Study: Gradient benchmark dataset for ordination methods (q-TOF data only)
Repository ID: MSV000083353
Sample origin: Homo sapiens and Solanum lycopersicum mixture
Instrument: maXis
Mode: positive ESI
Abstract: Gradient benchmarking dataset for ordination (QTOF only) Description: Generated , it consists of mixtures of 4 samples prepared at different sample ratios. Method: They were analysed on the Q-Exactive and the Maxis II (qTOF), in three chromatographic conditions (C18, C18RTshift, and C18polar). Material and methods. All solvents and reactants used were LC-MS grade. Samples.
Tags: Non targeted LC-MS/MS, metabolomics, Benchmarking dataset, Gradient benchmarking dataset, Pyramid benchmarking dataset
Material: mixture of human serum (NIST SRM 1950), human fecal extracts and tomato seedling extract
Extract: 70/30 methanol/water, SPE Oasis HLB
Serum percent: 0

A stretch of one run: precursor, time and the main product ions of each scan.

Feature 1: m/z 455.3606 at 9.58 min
<peaks>
135.1167;125
161.1348;123
173.1089;1000
174.1137;122
175.1516;150
177.1674;105
185.1346;107
187.1481;378
188.1516;117
189.1651;106
191.1810;272
201.1656;601
202.1665;162
203.1809;166
205.1176;106
217.1946;92
229.1994;235
247.1674;112
</peaks>

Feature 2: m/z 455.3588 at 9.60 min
<peaks>
119.0891;144
121.1052;190
135.1165;191
147.1196;171
161.1340;241
163.1513;230
173.1085;1000
173.1352;171
187.1519;279
189.1643;243
190.1325;129
191.1816;229
201.1667;621
202.1696;145
203.1795;314
215.1817;176
229.1979;155
247.1673;180
</peaks>

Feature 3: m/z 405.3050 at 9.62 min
<peaks>
123.0820;57
150.0671;31
151.0768;1000
152.0798;125
177.0930;37
188.1057;29
191.1082;174
192.1130;31
205.1236;65
213.1176;21
228.1416;24
373.1913;26
</peaks>

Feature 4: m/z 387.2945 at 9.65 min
<peaks>
95.0868;52
105.0707;47
145.0689;46
149.0966;49
151.0761;395
153.0842;50
159.1141;62
163.1111;69
173.1001;71
175.1143;205
176.0861;123
177.0910;207
178.1022;49
189.1275;149
190.1284;46
191.1085;1000
192.1119;109
205.1214;211
</peaks>

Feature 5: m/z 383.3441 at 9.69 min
<peaks>
119.0863;25
121.1046;23
145.0425;28
160.0902;29
161.1029;23
173.0842;18
173.1096;122
174.1148;21
189.0073;22
215.1525;37
303.1864;23
304.1895;17
322.3003;18
337.2048;20
339.7877;17
364.3157;25
381.3322;19
383.3428;1000
</peaks>

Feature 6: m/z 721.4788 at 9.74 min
<peaks>
135.1215;39
175.1517;28
209.0841;30
317.1717;30
343.2149;36
361.2094;31
363.2888;29
413.2920;26
517.0487;31
551.5184;31
557.3994;30
663.4747;38
719.4292;41
721.4697;1000
</peaks>

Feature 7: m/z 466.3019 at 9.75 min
<peaks>
95.0848;55
107.0799;42
109.1007;49
130.0792;42
135.1211;55
137.1002;97
149.0981;42
151.0796;105
161.1337;46
165.0925;1000
166.0963;123
177.1228;52
187.1440;49
191.1444;40
203.1062;45
208.0655;45
341.2872;93
413.7993;45
</peaks>

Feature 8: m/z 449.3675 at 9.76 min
<peaks>
123.0801;45
135.0805;60
151.0769;1000
152.0809;103
164.0827;67
165.0917;255
173.0945;40
177.0920;431
178.0945;54
189.0918;113
191.1072;651
192.1108;103
203.1075;42
205.1228;334
206.1284;38
217.1228;45
219.1405;42
231.1407;38
</peaks>

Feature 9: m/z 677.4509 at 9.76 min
<peaks>
95.0601;18
131.0867;20
184.0757;28
191.1034;16
242.2464;22
327.3090;16
381.3309;28
508.5135;49
619.4384;51
620.4446;25
675.4889;16
677.4453;1000
</peaks>

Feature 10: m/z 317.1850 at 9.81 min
<peaks>
95.0848;469
97.9653;551
110.9770;667
132.9988;628
142.9989;691
147.0019;633
165.0071;1000
171.0340;531
189.0408;459
203.0649;691
217.0730;445
221.0862;575
227.0573;546
239.0929;633
245.1060;681
277.1169;503
279.1232;483
287.1739;594
</peaks>

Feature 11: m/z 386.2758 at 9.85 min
<peaks>
109.1015;72
131.0535;55
135.0449;1000
136.0468;94
137.0614;32
145.0667;48
149.0534;28
161.0625;103
163.1477;30
175.0724;28
182.1505;29
185.0169;28
303.1824;116
313.1819;141
383.3384;37
384.3018;37
384.3455;171
386.2707;37
</peaks>

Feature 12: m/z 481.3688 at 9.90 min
<peaks>
109.1040;72
135.0777;53
165.0883;69
167.0669;59
179.1060;49
225.0887;493
226.0916;114
244.0920;49
319.2646;87
321.2672;64
383.3292;50
397.3106;98
398.3078;107
451.3540;139
452.3641;59
479.3183;102
479.3498;120
481.3666;1000
</peaks>

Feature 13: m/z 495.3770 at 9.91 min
<peaks>
154.9884;37
163.1514;38
184.0758;44
209.0882;48
267.1667;79
285.1783;302
303.1846;1000
304.1889;112
305.1923;56
307.1088;36
319.1556;55
321.1931;58
378.2445;44
407.2163;36
420.9796;36
441.2104;46
442.1969;40
492.3504;39
</peaks>

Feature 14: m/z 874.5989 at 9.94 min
<peaks>
161.1413;37
201.1671;72
215.1852;45
218.1080;41
229.1495;51
246.1441;38
302.1453;45
321.2620;36
339.2708;180
342.1838;55
357.2857;86
464.2823;1000
465.2853;334
466.2745;61
495.5370;38
822.5469;49
839.5718;38
856.5981;38
</peaks>

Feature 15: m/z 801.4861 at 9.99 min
<peaks>
149.1340;21
184.0732;22
333.1978;39
469.2870;25
491.2618;203
492.2651;66
519.2875;44
539.3460;26
551.2878;43
552.2700;22
639.4316;31
785.4208;42
801.4767;1000
</peaks>

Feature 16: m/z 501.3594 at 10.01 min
<peaks>
81.0701;50
123.1200;49
177.0579;80
483.3411;52
498.3423;48
499.3706;417
501.3562;1000
</peaks>

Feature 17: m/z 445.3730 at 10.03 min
<peaks>
137.0970;64
149.0983;29
165.0925;1000
166.0960;111
177.0932;59
189.0926;45
191.1075;23
203.1089;149
204.1123;25
217.1243;24
</peaks>

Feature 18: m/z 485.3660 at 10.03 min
<peaks>
187.0767;18
191.1054;22
225.0542;30
226.0579;16
227.0155;30
299.0651;29
300.0631;40
301.0556;25
302.0490;16
321.2757;64
334.1052;16
483.3358;15
485.3601;1000
</peaks>

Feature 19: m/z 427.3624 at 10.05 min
<peaks>
109.1017;38
123.1189;45
137.0983;37
149.0970;112
151.0764;170
165.0927;1000
166.0947;85
175.1128;40
177.0947;103
189.0931;268
189.1290;116
190.0921;46
191.1057;101
203.1077;975
204.1104;128
205.1220;133
217.1245;95
231.1374;81
</peaks>

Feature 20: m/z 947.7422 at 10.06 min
<peaks>
321.2753;21
484.3511;317
485.3595;1000
486.3616;252
487.3676;50
</peaks>

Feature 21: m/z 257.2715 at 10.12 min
<peaks>
84.0859;151
100.0735;116
102.0927;1000
115.9675;234
116.1045;117
117.9619;110
133.9767;223
150.9964;119
158.1497;159
172.1763;223
185.0132;110
186.1890;143
200.1963;146
202.8694;131
226.8988;210
228.8861;123
249.8635;114
</peaks>

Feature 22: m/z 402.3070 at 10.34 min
<peaks>
81.0707;71
103.0557;72
115.9640;140
117.9601;87
120.0813;1000
121.0881;140
131.9746;71
133.9764;93
149.0568;85
150.1093;70
153.0920;75
165.0907;87
166.0913;282
189.1293;168
257.2274;92
311.1941;182
311.2728;81
329.2021;124
</peaks>

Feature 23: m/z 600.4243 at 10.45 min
<peaks>
133.1019;254
143.0871;313
145.1024;410
151.0769;224
157.1031;374
159.1182;274
161.0970;229
165.0927;533
167.1094;238
171.1193;378
183.1176;222
185.1335;413
203.1442;546
209.1355;249
221.1551;1000
233.1529;374
303.1973;421
352.2400;520
</peaks>

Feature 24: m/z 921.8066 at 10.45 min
<peaks>
109.1042;87
123.1170;102
147.1178;146
149.1312;130
189.1629;151
203.1829;361
204.1837;82
207.1756;232
217.1951;421
221.1902;84
271.2418;155
285.2592;98
407.3641;221
425.3763;1000
426.3808;428
443.3889;474
444.3844;80
461.2995;105
</peaks>

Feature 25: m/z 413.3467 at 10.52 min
<peaks>
119.0856;70
123.0814;77
135.0791;79
137.0646;51
151.0762;1000
165.0920;287
176.0950;48
177.0940;195
189.0961;60
190.1020;83
191.1092;493
203.1100;78
204.1146;63
205.1251;266
206.1320;64
219.1416;84
311.1890;110
313.1936;50
</peaks>

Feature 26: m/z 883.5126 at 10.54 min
<peaks>
141.0424;35
149.9468;38
325.2509;40
485.3601;48
534.0168;33
627.2540;49
629.2728;49
659.3690;47
743.4542;39
883.5035;1000
</peaks>

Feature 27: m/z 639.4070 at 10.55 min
<peaks>
134.0719;30
175.1158;26
177.0885;53
181.1157;24
223.0946;29
261.1481;55
274.1530;34
311.1596;33
311.1992;56
325.1765;22
327.1621;24
341.2004;26
547.3436;86
548.3343;62
565.3302;55
621.3930;109
622.3900;67
639.4024;1000
</peaks>

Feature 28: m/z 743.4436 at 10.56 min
<peaks>
119.0872;22
121.1021;21
184.0742;32
187.1457;17
201.0790;16
247.1293;39
255.1255;15
281.1540;15
335.2567;21
387.1889;17
465.1510;20
465.2130;72
466.2133;37
519.2885;227
520.3039;47
521.2892;15
573.4777;23
743.4354;1000
</peaks>

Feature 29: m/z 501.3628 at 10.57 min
<peaks>
124.1053;184
139.1243;197
161.1331;197
183.0114;193
195.9334;173
223.0955;206
243.2342;177
246.1249;177
253.1550;202
299.1062;186
498.3610;233
499.3728;1000
</peaks>

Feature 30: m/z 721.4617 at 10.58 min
<peaks>
105.0717;90
107.0866;189
109.1014;143
119.0864;107
133.1030;117
145.1012;148
147.1174;365
161.0958;92
161.1364;175
171.1167;266
207.1406;337
261.2233;175
281.1761;596
282.1790;119
335.2575;1000
336.2612;244
541.3881;616
542.3923;378
</peaks>

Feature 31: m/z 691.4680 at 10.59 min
<peaks>
127.1508;16
129.0669;23
137.0579;18
173.1411;26
184.0734;119
269.1807;21
275.1311;16
317.2036;31
335.1628;24
409.2240;18
420.1747;19
524.2037;18
631.4860;18
633.4534;48
689.4116;18
691.4603;1000
</peaks>

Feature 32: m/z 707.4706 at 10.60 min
<peaks>
95.0824;30
134.9778;31
137.0507;31
171.1160;49
180.1047;30
184.0718;51
191.1097;57
227.1528;29
230.7912;40
328.1469;43
385.2837;30
581.3786;33
582.3782;1000
583.3779;376
584.3756;110
705.4438;30
705.4838;39
707.4643;432
</peaks>

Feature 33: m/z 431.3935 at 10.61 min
<peaks>
149.0984;1000
150.1019;134
174.1052;27
175.1132;40
189.1283;374
190.1319;63
203.1444;61
413.3791;23
</peaks>

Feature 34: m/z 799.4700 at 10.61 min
<peaks>
127.0379;28
130.0650;44
184.0611;40
189.0080;30
331.1843;33
349.2006;32
471.3816;110
472.3859;51
483.3969;24
491.2614;315
492.2692;92
493.2661;29
519.3096;24
549.2631;34
550.2711;40
638.4022;27
797.5128;28
799.4622;1000
</peaks>

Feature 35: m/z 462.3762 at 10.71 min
<peaks>
97.1036;35
137.0981;41
137.1419;34
149.0962;68
152.0857;36
159.1185;35
163.1101;61
164.0855;204
165.0916;1000
166.0977;155
177.0931;52
186.1390;37
189.0934;42
191.1096;52
203.1036;48
205.1235;186
444.3632;87
445.3592;57
</peaks>

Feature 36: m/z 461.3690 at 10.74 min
<peaks>
123.1211;28
137.0965;70
149.0966;99
151.0779;35
162.0238;37
163.1121;64
164.0851;98
165.0927;1000
166.0960;67
175.1132;36
177.0941;102
187.1143;27
191.1082;81
203.1071;38
205.1238;178
219.1369;34
444.3620;49
445.3600;25
</peaks>

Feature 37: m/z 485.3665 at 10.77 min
<peaks>
186.0676;42
321.2775;1000
322.2802;333
323.2857;27
483.3529;125
</peaks>

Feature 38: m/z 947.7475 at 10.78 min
<peaks>
321.2751;25
483.3449;125
484.3512;436
485.3588;1000
486.3621;339
487.3625;29
</peaks>

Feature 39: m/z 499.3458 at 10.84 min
<peaks>
111.0467;563
149.1357;599
164.9984;482
173.1358;776
191.0294;452
201.1680;391
252.0429;406
279.0710;472
319.2641;594
455.3259;416
481.3283;1000
483.3414;726
497.2856;533
497.3189;640
497.3603;848
</peaks>

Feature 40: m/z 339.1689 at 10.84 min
<peaks>
131.0003;467
140.9851;383
142.9816;246
143.0016;413
153.0227;278
155.0009;260
157.0173;579
168.9978;262
170.9950;408
174.9926;639
176.9875;324
183.0365;277
185.0119;448
189.0073;1000
191.0024;552
203.0223;226
225.0431;326
337.2037;464
</peaks>

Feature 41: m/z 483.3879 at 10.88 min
<peaks>
149.1338;132
171.1124;121
221.9053;167
321.2758;314
322.2838;130
399.3188;148
465.3204;138
481.2527;141
481.3654;1000
</peaks>

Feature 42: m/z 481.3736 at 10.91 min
<peaks>
132.0428;302
135.1204;325
141.9627;260
149.0959;1000
150.1069;427
190.0271;260
191.1066;242
203.1879;346
205.1287;236
223.0771;248
293.1375;287
321.2766;573
335.2549;385
399.3206;254
451.3569;373
452.3508;313
463.3552;251
465.3327;460
</peaks>

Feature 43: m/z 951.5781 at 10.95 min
<peaks>
105.0668;60
138.0504;53
179.1411;68
203.1388;63
204.0878;68
219.1766;722
220.1788;94
257.1862;60
275.2004;417
276.1998;75
335.2581;1000
336.2619;237
349.2390;186
351.2486;91
378.1581;128
609.4454;571
610.4445;201
611.4539;93
</peaks>

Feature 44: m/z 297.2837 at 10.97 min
<peaks>
91.0553;154
93.0694;333
95.0881;421
97.0660;231
97.1030;289
107.0863;811
109.0998;145
111.0828;279
121.1022;685
125.0971;230
135.1167;1000
149.1337;616
163.1500;159
177.1651;280
191.1788;186
247.2430;524
248.2449;157
265.2556;169
</peaks>

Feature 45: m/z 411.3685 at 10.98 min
<peaks>
107.0866;443
109.1022;684
121.1028;512
123.1181;340
133.1023;597
135.1187;696
147.1173;563
149.1343;400
161.1339;493
173.1344;369
175.1494;794
177.1647;427
187.1497;420
189.1663;471
191.1812;560
201.1651;452
203.1812;1000
243.2122;333
</peaks>

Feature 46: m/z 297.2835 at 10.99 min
<peaks>
81.0705;143
91.0547;180
93.0707;767
95.0866;454
97.0659;493
97.1025;256
107.0868;1000
109.1028;447
111.0825;256
111.1163;145
121.1022;832
125.0990;127
135.1181;886
149.1340;462
163.1491;125
177.1651;152
247.2435;276
265.2531;155
</peaks>

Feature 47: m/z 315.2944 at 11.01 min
<peaks>
93.0714;637
95.0856;566
97.0692;287
97.1029;233
107.0866;954
109.1029;419
111.0832;429
111.1169;363
121.1023;827
125.0975;225
135.1179;1000
136.1225;208
149.1339;634
163.1519;219
177.1652;206
191.1765;219
247.2398;680
265.2515;226
</peaks>

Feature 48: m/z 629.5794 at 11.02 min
<peaks>
97.1017;59
109.1011;53
111.1181;58
121.1022;112
135.1185;173
139.1133;53
149.1341;171
163.1495;125
167.1453;64
177.1651;100
191.1801;102
195.1747;56
247.2435;865
248.2453;158
265.2531;880
266.2567;194
297.2797;1000
298.2833;203
</peaks>

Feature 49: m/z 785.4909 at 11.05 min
<peaks>
184.0748;400
185.0756;34
243.0865;25
275.1959;36
307.2372;29
317.2076;30
335.2653;19
349.2404;18
371.2585;17
403.2805;192
404.2863;50
491.2594;194
492.2706;70
507.2434;23
535.2873;87
536.2975;37
751.5264;21
785.4807;1000
</peaks>

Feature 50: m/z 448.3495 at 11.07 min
<peaks>
91.0572;143
99.0678;54
119.0474;73
123.0458;53
124.0495;74
136.0776;1000
137.0849;70
147.0492;167
165.0560;702
166.0598;115
182.0819;316
183.0871;96
321.8193;55
</peaks>

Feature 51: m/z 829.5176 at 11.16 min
<peaks>
184.0762;35
283.1165;24
299.1619;31
333.2049;91
335.2591;26
341.2541;28
481.2711;29
486.3579;25
519.2967;208
520.2941;58
521.2919;24
551.2819;117
552.2906;32
566.5507;94
567.5461;44
643.1658;24
826.5197;29
829.5093;1000
</peaks>

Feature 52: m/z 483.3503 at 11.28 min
<peaks>
161.1290;212
251.1255;186
283.1597;207
317.2462;251
321.2790;203
336.2552;168
415.2745;175
465.3306;1000
466.3363;321
466.3538;399
481.3564;618
</peaks>

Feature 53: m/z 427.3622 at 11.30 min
<peaks>
135.0815;39
137.0958;58
149.0968;136
151.0766;36
163.1125;111
165.0927;1000
166.0966;110
175.1119;51
177.0927;194
189.0924;50
189.1299;46
191.1078;155
203.1079;102
203.1455;37
205.1242;205
217.1198;47
219.1413;89
427.3611;42
</peaks>

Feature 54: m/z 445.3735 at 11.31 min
<peaks>
137.0963;55
149.0973;751
150.0998;66
151.0770;100
163.1134;102
165.0929;1000
166.0965;93
175.1127;52
177.0920;158
189.0942;54
189.1288;50
191.1089;176
203.1074;167
205.1242;244
217.1246;55
219.1399;58
231.1377;75
427.3532;53
</peaks>

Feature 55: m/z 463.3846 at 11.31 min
<peaks>
137.0977;42
149.0968;156
163.1133;109
165.0925;1000
166.0960;91
175.1136;47
177.0924;161
189.0927;49
189.1300;43
191.1075;172
201.1281;41
203.1084;136
205.1229;264
217.1236;50
219.1399;92
231.1396;74
427.3569;134
428.3578;49
</peaks>

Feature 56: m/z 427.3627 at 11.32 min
<peaks>
109.1028;31
135.0818;38
137.0977;60
149.0974;125
163.1139;89
165.0923;1000
166.0956;95
175.1126;42
177.0926;157
177.1289;35
189.0927;46
189.1285;33
191.1080;166
203.1080;91
205.1244;179
217.1215;33
219.1404;66
231.1395;32
</peaks>

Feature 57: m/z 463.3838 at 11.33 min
<peaks>
149.0975;121
163.1129;90
165.0923;1000
166.0957;106
175.1137;56
177.0918;165
189.0920;49
189.1291;46
191.1077;175
201.1280;37
203.1081;140
203.1451;43
205.1234;267
217.1241;48
219.1394;90
231.1388;79
427.3571;150
428.3602;37
</peaks>

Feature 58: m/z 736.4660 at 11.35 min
<peaks>
130.0514;32
162.0225;271
165.0921;611
166.0970;61
179.0496;726
180.0520;63
205.1252;36
233.0600;292
245.0601;50
290.0825;34
291.0638;61
308.0359;27
308.0915;1000
309.0944;139
310.0929;50
428.3676;65
429.3665;50
605.3945;36
</peaks>

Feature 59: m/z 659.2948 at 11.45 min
<peaks>
125.0970;23
131.0416;28
161.1339;31
290.2272;23
313.2156;24
335.2532;40
349.1642;35
357.2735;23
391.1619;39
525.3027;24
542.3365;26
553.2703;23
603.4377;22
657.4050;28
659.2852;1000
</peaks>

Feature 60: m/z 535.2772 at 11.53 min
<peaks>
108.0893;41
189.1707;35
221.1199;40
281.1355;37
283.1877;47
363.2994;34
448.2590;46
463.2739;70
464.2786;53
476.2615;84
507.2621;42
533.3458;53
533.3922;34
535.2722;1000
</peaks>

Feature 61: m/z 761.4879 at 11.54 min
<peaks>
121.0990;33
135.0797;43
149.0950;22
173.1344;51
175.1164;35
184.0744;1000
185.0785;75
186.0824;33
191.1445;214
192.1474;46
247.1705;43
275.2017;33
307.2284;35
321.2063;40
335.2552;102
349.2381;44
581.4212;118
582.4226;53
</peaks>

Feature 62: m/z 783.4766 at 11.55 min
<peaks>
81.0721;32
146.9890;38
184.0754;801
189.1643;28
191.1430;44
287.1582;33
291.1962;30
335.2563;33
357.2862;47
373.2758;48
491.2662;54
505.2371;151
506.2360;30
507.2518;30
519.2949;129
653.2734;27
780.4998;37
783.4666;1000
</peaks>

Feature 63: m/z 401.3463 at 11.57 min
<peaks>
109.0658;59
137.0609;1000
138.0645;58
149.0964;31
151.0777;52
163.0769;99
177.0922;332
178.0978;29
191.1082;131
</peaks>

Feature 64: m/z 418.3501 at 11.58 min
<peaks>
108.0589;46
109.0666;76
136.0543;389
137.0606;960
138.0683;458
139.0731;68
150.0658;115
151.0760;52
163.0756;84
175.0774;96
177.0921;1000
178.0966;96
189.0921;45
191.1059;169
192.1197;63
217.1199;51
400.3336;980
401.3371;372
</peaks>

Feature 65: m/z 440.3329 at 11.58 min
<peaks>
120.0948;45
137.0589;42
158.0348;1000
159.0408;62
160.0513;86
163.1495;67
164.0813;46
165.0946;110
166.0952;50
175.1508;56
176.0455;62
177.0969;99
193.0026;56
199.0743;118
201.0158;44
305.2843;366
306.2906;112
422.3154;78
</peaks>

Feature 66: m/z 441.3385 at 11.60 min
<peaks>
113.0029;31
158.0356;1000
159.0391;186
160.0515;68
165.0914;45
175.1508;35
176.0452;44
191.1759;47
195.0633;29
199.0704;135
200.0820;54
203.1020;31
209.0742;28
213.0935;29
305.2820;674
306.2873;186
422.3039;31
439.1964;34
</peaks>

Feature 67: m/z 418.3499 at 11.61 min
<peaks>
136.0528;251
137.0608;807
138.0676;374
149.0607;40
149.0983;34
150.0686;131
151.0752;34
161.0611;49
163.0773;93
175.0769;90
177.0922;1000
178.0964;126
191.1084;100
192.1144;41
217.1228;51
400.3340;845
401.3370;243
402.3423;42
</peaks>

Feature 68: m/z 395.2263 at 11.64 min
<peaks>
116.9732;237
131.0013;203
145.0168;148
148.9631;333
157.0160;235
158.9968;251
161.0122;164
170.9960;210
173.0109;241
174.9919;1000
176.9870;231
177.0064;334
179.0067;147
185.0115;173
189.0072;943
191.0029;275
199.0273;197
203.0241;147
</peaks>

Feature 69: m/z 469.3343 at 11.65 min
<peaks>
147.1172;24
187.0381;1000
188.0453;103
189.0452;30
203.1748;21
213.0892;58
306.2781;26
</peaks>

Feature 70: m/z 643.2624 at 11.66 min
<peaks>
121.1052;557
165.0936;771
187.0057;615
190.1660;715
261.2080;557
335.1081;615
499.3511;550
513.3556;564
640.4334;600
641.4479;1000
</peaks>

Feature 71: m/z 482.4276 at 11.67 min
<peaks>
85.0175;209
144.1093;240
175.0661;151
187.0359;304
200.2025;209
228.1103;162
283.1930;164
283.2611;174
318.2518;155
323.2511;164
482.4218;1000
</peaks>

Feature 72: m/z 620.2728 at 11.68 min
<peaks>
287.9494;37
289.9453;50
331.9550;112
351.9610;68
393.9723;176
413.9766;156
415.9722;130
455.9881;174
457.9837;55
475.9937;220
477.9901;369
533.2544;41
540.0069;1000
541.0093;84
558.0179;316
561.2496;127
562.2531;46
593.2738;51
</peaks>

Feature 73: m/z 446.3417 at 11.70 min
<peaks>
149.0982;101
150.0698;42
151.0766;1000
152.0829;102
163.1123;46
165.0918;354
166.0951;41
175.1138;56
177.0912;102
179.1108;41
187.1121;43
189.0935;43
191.1075;336
203.1078;50
203.1407;36
205.1233;175
219.1400;34
400.3344;46
</peaks>

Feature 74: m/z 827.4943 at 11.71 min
<peaks>
138.0554;69
145.0977;37
305.9803;38
331.1873;70
357.2748;65
365.1323;39
365.1625;41
367.1705;41
381.3137;120
399.3192;66
415.3112;56
519.2916;241
520.3030;95
549.2617;86
550.2674;43
566.5482;57
825.4653;46
827.4912;1000
</peaks>
